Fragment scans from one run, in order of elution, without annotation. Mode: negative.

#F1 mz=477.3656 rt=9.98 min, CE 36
255.230, 999;
441.391, 125;
224.066, 80;
256.234, 64;
281.244, 62;
442.397, 48;
168.041, 36;
283.257, 36;
152.994, 31;
141.126, 26;
282.249, 23;
242.077, 20

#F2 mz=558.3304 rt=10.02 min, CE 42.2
283.261, 999;
284.265, 206;
224.067, 93;
168.041, 44;
242.073, 23

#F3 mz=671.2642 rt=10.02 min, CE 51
198.912, 999;
264.983, 550;
461.013, 499;
172.882, 303;
612.935, 302;
454.924, 297;
324.990, 293;
354.959, 280;
339.165, 280;
148.857, 244;
136.984, 228;
359.157, 222;
300.991, 202;
473.272, 201;
368.930, 191;
150.881, 172;
168.959, 132;
386.981, 104

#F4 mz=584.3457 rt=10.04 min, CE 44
309.276, 999;
311.292, 422;
310.279, 277;
224.067, 158;
312.297, 78;
152.995, 74;
168.038, 44

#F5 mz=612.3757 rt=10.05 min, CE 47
337.307, 999;
338.310, 211;
224.065, 145;
152.993, 81;
168.040, 56;
339.315, 25;
364.981, 21;
338.252, 20

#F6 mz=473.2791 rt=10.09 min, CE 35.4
473.279, 999;
205.157, 154;
457.248, 67;
441.394, 29;
429.368, 24;
458.247, 17;
189.125, 15;
179.970, 15;
160.985, 14;
411.360, 13;
221.153, 13;
443.230, 12;
455.349, 12;
108.989, 12;
196.010, 11;
404.997, 11;
207.163, 11;
416.265, 11

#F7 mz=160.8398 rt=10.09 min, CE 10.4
160.839, 999;
104.996, 160;
118.029, 152;
116.995, 99;
121.028, 89;
118.991, 69;
119.010, 62

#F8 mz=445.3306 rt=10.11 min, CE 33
403.356, 999;
162.838, 335;
404.361, 330;
309.276, 300;
302.986, 289;
240.976, 241;
401.341, 227;
303.002, 215;
385.348, 214;
429.337, 207;
412.382, 206;
177.166, 204;
160.839, 204;
256.983, 202;
411.374, 196;
113.059, 195;
356.912, 189;
248.994, 186

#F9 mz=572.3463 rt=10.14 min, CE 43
297.275, 999;
298.280, 233;
168.041, 229;
224.067, 113;
522.386, 104;
290.987, 70;
215.923, 55;
432.295, 53;
302.983, 53;
136.987, 52;
160.843, 52;
324.986, 50;
242.076, 47;
295.225, 45;
168.990, 42;
340.989, 41;
368.979, 41;
345.983, 40

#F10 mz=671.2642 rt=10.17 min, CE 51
635.267, 999;
221.183, 934;
111.080, 572;
218.984, 528;
138.917, 473;
250.969, 451;
512.283, 443;
473.227, 426;
307.167, 419;
396.989, 418;
458.959, 386;
309.994, 385;
353.989, 375;
448.989, 366;
447.971, 360;
384.999, 353;
160.830, 339;
637.266, 337

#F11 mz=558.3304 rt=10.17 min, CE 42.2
283.262, 999;
284.265, 254;
168.041, 85;
224.064, 70;
152.995, 42;
337.308, 38;
281.246, 34

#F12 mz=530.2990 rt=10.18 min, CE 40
255.230, 999;
256.233, 273;
224.063, 101;
168.038, 49;
152.995, 21;
149.959, 21

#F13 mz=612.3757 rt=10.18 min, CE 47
337.308, 999;
338.311, 257;
224.065, 111;
339.311, 35;
168.038, 33;
152.994, 30;
225.070, 22

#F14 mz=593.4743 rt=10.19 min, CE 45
297.241, 999;
171.101, 826;
575.459, 719;
279.230, 713;
315.249, 604;
593.479, 536;
557.457, 430;
277.214, 426;
313.235, 385;
201.106, 354;
371.326, 330;
298.237, 293;
295.226, 260;
559.464, 233;
576.467, 232;
281.245, 217;
558.454, 208;
577.467, 203

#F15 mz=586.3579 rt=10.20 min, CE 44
311.291, 999;
312.296, 257;
224.065, 108;
309.279, 78;
168.039, 62;
159.005, 48;
320.997, 39;
571.422, 35;
402.979, 32;
531.441, 31;
260.979, 30;
316.246, 30;
325.163, 30;
318.988, 29;
318.956, 29;
136.889, 28;
148.937, 28;
485.039, 28

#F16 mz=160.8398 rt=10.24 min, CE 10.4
160.839, 999;
142.992, 373;
133.029, 331;
142.974, 125

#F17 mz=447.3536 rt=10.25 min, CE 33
405.368, 999;
403.316, 514;
138.023, 475;
228.983, 439;
406.375, 414;
431.354, 393;
217.007, 373;
112.975, 360;
178.983, 359;
304.981, 328;
277.220, 321;
411.384, 315;
324.012, 301;
404.356, 301;
403.354, 299;
206.961, 291;
281.244, 291;
432.359, 264

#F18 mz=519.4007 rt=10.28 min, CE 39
297.239, 999;
503.400, 682;
140.012, 571;
251.236, 558;
168.041, 487;
279.229, 456;
403.311, 421;
197.188, 388;
475.410, 360;
504.407, 350;
459.411, 350;
249.186, 341;
519.395, 334;
405.327, 316;
243.194, 291;
143.070, 291;
195.139, 288;
298.245, 285

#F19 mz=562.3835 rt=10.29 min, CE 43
337.307, 999;
338.313, 440;
224.068, 358;
453.394, 278;
279.231, 212;
435.377, 209;
271.220, 156;
152.992, 135;
313.111, 117;
435.343, 107;
168.042, 99;
436.380, 94;
225.214, 92;
233.058, 91;
334.987, 87;
337.237, 85;
295.217, 81;
454.392, 80

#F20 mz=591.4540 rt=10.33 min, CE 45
297.241, 999;
279.229, 816;
315.250, 738;
295.225, 621;
277.214, 486;
575.462, 486;
557.451, 378;
313.234, 356;
201.110, 303;
171.100, 301;
576.469, 269;
577.477, 246;
281.244, 241;
559.468, 204;
141.126, 193;
125.093, 182;
298.244, 144;
127.111, 144

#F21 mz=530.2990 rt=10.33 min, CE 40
255.230, 999;
256.233, 253;
224.067, 169;
168.041, 65;
256.199, 38;
346.989, 28;
366.974, 24

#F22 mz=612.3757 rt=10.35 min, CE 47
337.308, 999;
338.307, 225;
224.068, 158;
364.981, 76;
339.324, 50;
135.006, 49;
342.978, 46;
297.239, 42;
338.260, 40;
577.489, 40;
315.250, 38;
113.026, 37;
340.971, 35;
193.038, 35;
279.229, 34;
267.250, 32;
168.043, 31;
214.988, 30

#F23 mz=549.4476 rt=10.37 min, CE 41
271.226, 999;
375.320, 960;
531.439, 879;
533.449, 825;
487.447, 718;
433.366, 698;
164.831, 540;
295.222, 539;
279.230, 494;
549.446, 441;
489.467, 405;
515.445, 369;
125.092, 344;
532.438, 343;
534.457, 334;
253.217, 332;
113.094, 310;
513.433, 299

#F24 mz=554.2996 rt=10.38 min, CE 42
279.229, 999;
281.244, 487;
463.410, 315;
481.420, 221;
283.261, 197;
280.235, 155;
224.067, 151;
168.041, 137;
464.417, 130;
463.367, 79;
282.246, 77;
482.428, 74;
390.977, 69;
242.079, 64;
465.421, 62;
464.357, 54;
481.373, 40;
474.468, 39

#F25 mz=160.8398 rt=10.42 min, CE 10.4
160.839, 999;
118.028, 383;
125.177, 62

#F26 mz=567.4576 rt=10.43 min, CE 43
271.226, 999;
225.218, 618;
315.250, 382;
297.244, 207;
313.234, 200;
272.225, 175;
253.213, 175;
295.222, 139;
226.222, 115;
171.099, 103;
552.473, 89;
316.254, 87;
287.219, 75;
316.238, 74;
525.476, 73;
298.246, 73;
201.111, 73;
551.467, 71

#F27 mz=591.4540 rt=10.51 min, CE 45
297.240, 999;
315.248, 538;
279.229, 433;
251.234, 430;
295.224, 366;
313.234, 225;
162.836, 219;
171.099, 208;
141.126, 197;
577.473, 185;
281.243, 162;
575.456, 140;
201.110, 136;
277.214, 134;
481.421, 130;
252.234, 129;
298.244, 120;
577.438, 119

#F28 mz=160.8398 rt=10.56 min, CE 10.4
160.841, 999;
116.930, 329;
142.985, 253;
140.987, 158

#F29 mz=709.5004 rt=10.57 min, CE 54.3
168.041, 999;
169.043, 52;
659.498, 44

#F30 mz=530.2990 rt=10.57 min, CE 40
255.230, 999;
256.233, 302;
224.067, 75;
168.042, 52;
253.212, 39;
152.993, 32;
242.074, 20

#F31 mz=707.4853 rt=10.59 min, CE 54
168.041, 999;
169.042, 28;
659.503, 25

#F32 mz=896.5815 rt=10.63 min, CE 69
101.023, 999;
113.022, 730;
255.231, 507;
280.262, 502;
237.222, 259;
298.992, 257;
491.009, 246;
119.036, 235;
161.042, 223;
112.988, 215;
115.041, 205;
138.921, 176;
372.972, 172;
296.247, 170;
692.591, 153;
270.014, 145;
562.938, 144;
102.038, 144

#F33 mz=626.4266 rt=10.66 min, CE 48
168.041, 999;
576.434, 692;
487.352, 374;
577.438, 176;
488.356, 123;
487.310, 104;
576.355, 93;
168.021, 82;
505.356, 78;
577.363, 57;
134.977, 55;
578.442, 53;
224.068, 47;
233.974, 41;
394.983, 40;
516.449, 39;
346.998, 38;
338.986, 38

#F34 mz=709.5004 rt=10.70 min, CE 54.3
168.042, 999;
169.044, 53;
659.509, 34

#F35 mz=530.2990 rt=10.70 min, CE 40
255.230, 999;
256.233, 192;
224.067, 85;
168.042, 65;
152.992, 32;
322.990, 30;
242.074, 27

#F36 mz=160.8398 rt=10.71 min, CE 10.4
118.029, 999;
119.011, 832;
116.994, 568;
118.010, 535;
142.985, 512;
134.024, 400

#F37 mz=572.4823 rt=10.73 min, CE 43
295.225, 999;
297.242, 597;
279.237, 290;
171.101, 247;
311.009, 244;
168.031, 232;
277.215, 198;
151.108, 183;
296.229, 180;
224.067, 177;
228.827, 172;
136.996, 168;
389.968, 166;
362.983, 162;
378.991, 152;
341.001, 144;
326.984, 144;
295.187, 140

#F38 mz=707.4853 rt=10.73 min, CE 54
168.041, 999;
169.044, 43;
659.506, 39

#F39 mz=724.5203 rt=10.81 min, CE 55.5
168.041, 999;
169.044, 103;
279.230, 64;
674.528, 60;
303.228, 40;
170.042, 26;
317.123, 26;
407.980, 23;
435.303, 23;
221.019, 21

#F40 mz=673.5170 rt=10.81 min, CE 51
168.039, 999;
545.486, 350;
563.493, 331;
546.493, 180;
545.385, 126;
169.044, 110;
547.502, 102;
336.323, 96;
544.483, 84;
564.509, 74;
368.301, 72;
543.482, 71;
173.001, 65;
361.981, 62;
136.979, 61;
140.978, 58;
427.980, 57;
340.269, 55

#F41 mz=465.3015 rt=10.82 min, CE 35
278.986, 999;
272.974, 694;
337.172, 687;
186.064, 514;
386.983, 501;
323.161, 477;
426.974, 431;
351.195, 379;
178.988, 374;
232.979, 360;
136.983, 353;
344.004, 340;
254.224, 335;
183.988, 327;
406.975, 316;
396.991, 307;
234.996, 300;
239.066, 296

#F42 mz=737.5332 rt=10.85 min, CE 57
168.041, 999;
169.043, 46;
687.539, 25

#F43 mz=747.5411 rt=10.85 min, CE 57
168.040, 999;
303.226, 76;
196.033, 38;
169.045, 35;
140.007, 31;
377.241, 31;
688.547, 30;
169.030, 30;
449.312, 28;
687.546, 26;
255.229, 22;
689.542, 22;
220.956, 21;
437.283, 21;
253.219, 21

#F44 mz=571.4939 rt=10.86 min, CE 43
255.212, 999;
360.974, 934;
426.968, 707;
178.983, 637;
286.995, 632;
337.007, 610;
361.960, 532;
324.980, 521;
316.057, 464;
321.965, 373;
254.971, 368;
330.012, 309;
192.984, 285;
531.459, 279;
151.117, 258;
224.075, 246;
412.988, 216;
355.010, 167

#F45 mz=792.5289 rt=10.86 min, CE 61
279.229, 999;
255.229, 422;
280.232, 220;
256.235, 85;
168.040, 63;
281.243, 60;
224.067, 52;
253.211, 28;
256.202, 23

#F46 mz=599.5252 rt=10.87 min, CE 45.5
492.971, 999;
380.979, 840;
160.049, 780;
303.004, 771;
168.032, 710;
221.121, 678;
550.424, 641;
550.444, 595;
486.437, 555;
336.975, 545;
507.432, 540;
402.961, 540;
307.011, 529;
338.998, 514;
546.496, 460;
441.991, 456;
308.012, 443;
170.988, 432

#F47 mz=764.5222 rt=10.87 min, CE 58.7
168.041, 999;
279.229, 348;
255.228, 255;
283.261, 232;
281.247, 196;
253.215, 154;
303.229, 125;
227.200, 105;
140.008, 94;
282.246, 75;
169.042, 69;
196.033, 65;
256.231, 60;
224.068, 46;
280.232, 41;
259.240, 35;
288.975, 25;
304.234, 25

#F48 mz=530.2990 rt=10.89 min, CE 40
255.230, 999;
256.233, 144;
224.054, 54;
224.068, 47;
168.041, 34;
302.985, 23

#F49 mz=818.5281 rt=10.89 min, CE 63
279.228, 999;
255.229, 983;
303.229, 403;
280.232, 400;
256.232, 342;
305.246, 307;
168.040, 297;
281.243, 245;
304.235, 224;
224.066, 107;
256.193, 88;
306.252, 87;
152.995, 81;
282.245, 71;
182.128, 49;
303.190, 47;
259.244, 45;
271.215, 40

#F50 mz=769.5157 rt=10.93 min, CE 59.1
168.042, 999;
255.233, 739;
115.073, 672;
256.233, 655;
281.244, 562;
255.209, 512;
140.010, 470;
279.232, 429;
108.990, 361;
305.242, 330;
285.221, 320;
685.512, 313;
686.532, 299;
331.223, 275;
382.263, 265;
286.211, 257;
442.987, 254;
686.464, 232

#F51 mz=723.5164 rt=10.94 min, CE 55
168.042, 999;
279.230, 384;
140.008, 155;
304.235, 130;
303.234, 115;
281.249, 91;
303.205, 67;
197.039, 55;
196.034, 53;
127.071, 49;
169.038, 49;
438.295, 43;
305.244, 41;
239.240, 40;
259.227, 35;
446.299, 35;
256.235, 30;
181.044, 29

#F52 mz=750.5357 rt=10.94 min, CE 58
168.042, 999;
303.229, 539;
140.010, 336;
304.232, 201;
196.037, 186;
305.225, 117;
259.237, 107;
305.244, 96;
464.314, 91;
267.267, 90;
701.553, 90;
281.215, 88;
173.107, 88;
331.241, 87;
163.019, 87;
306.975, 83;
179.034, 83;
205.192, 80

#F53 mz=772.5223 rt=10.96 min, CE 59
168.041, 999;
279.232, 405;
140.009, 354;
196.035, 192;
256.227, 157;
107.082, 154;
111.080, 138;
152.995, 125;
122.986, 124;
115.071, 107;
136.999, 105;
227.201, 102;
231.140, 101;
329.225, 93;
283.239, 91;
280.231, 85;
446.299, 85;
161.113, 83

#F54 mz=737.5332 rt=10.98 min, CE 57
168.041, 999;
169.044, 48;
687.541, 37

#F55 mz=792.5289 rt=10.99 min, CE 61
279.230, 999;
255.230, 530;
280.233, 222;
281.243, 104;
256.233, 94;
168.041, 67;
224.063, 33;
282.246, 22

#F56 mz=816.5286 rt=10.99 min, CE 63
255.229, 999;
279.230, 721;
303.229, 548;
305.245, 190;
168.040, 175;
224.068, 175;
281.244, 159;
304.235, 149;
256.235, 142;
280.232, 105;
152.994, 65;
304.206, 62;
301.217, 45;
305.210, 40;
205.186, 40;
224.033, 34;
259.242, 33;
168.001, 31

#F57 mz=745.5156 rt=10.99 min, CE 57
168.040, 999;
140.007, 237;
281.246, 120;
381.278, 112;
279.229, 105;
115.078, 103;
303.224, 93;
179.025, 84;
687.541, 65;
414.987, 62;
661.514, 59;
255.231, 58;
170.039, 58;
687.498, 56;
471.329, 55;
255.203, 53;
313.216, 53;
534.024, 51

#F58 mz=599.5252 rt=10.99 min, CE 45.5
340.976, 999;
264.988, 743;
331.033, 716;
377.101, 699;
317.971, 694;
392.937, 694;
116.988, 692;
332.993, 672;
291.145, 655;
370.979, 585;
565.545, 562;
299.148, 552;
223.184, 478;
551.432, 435;
509.018, 410;
555.249, 405;
396.984, 404;
217.992, 386

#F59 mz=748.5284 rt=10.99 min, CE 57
168.041, 999;
303.230, 632;
140.010, 336;
196.036, 255;
304.225, 220;
168.019, 117;
152.993, 111;
177.983, 90;
139.986, 89;
331.250, 88;
464.310, 86;
169.044, 83;
688.548, 81;
281.249, 79;
403.968, 78;
259.220, 74;
465.285, 73;
280.239, 69

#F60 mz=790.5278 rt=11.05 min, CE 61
279.230, 999;
255.230, 425;
280.233, 112;
168.040, 66;
256.233, 53;
281.246, 38;
224.068, 34

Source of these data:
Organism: Homo sapiens
Acquired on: Agilent 6550 QTOF
Method: RPLC negative mode
Material: follicular fluid
This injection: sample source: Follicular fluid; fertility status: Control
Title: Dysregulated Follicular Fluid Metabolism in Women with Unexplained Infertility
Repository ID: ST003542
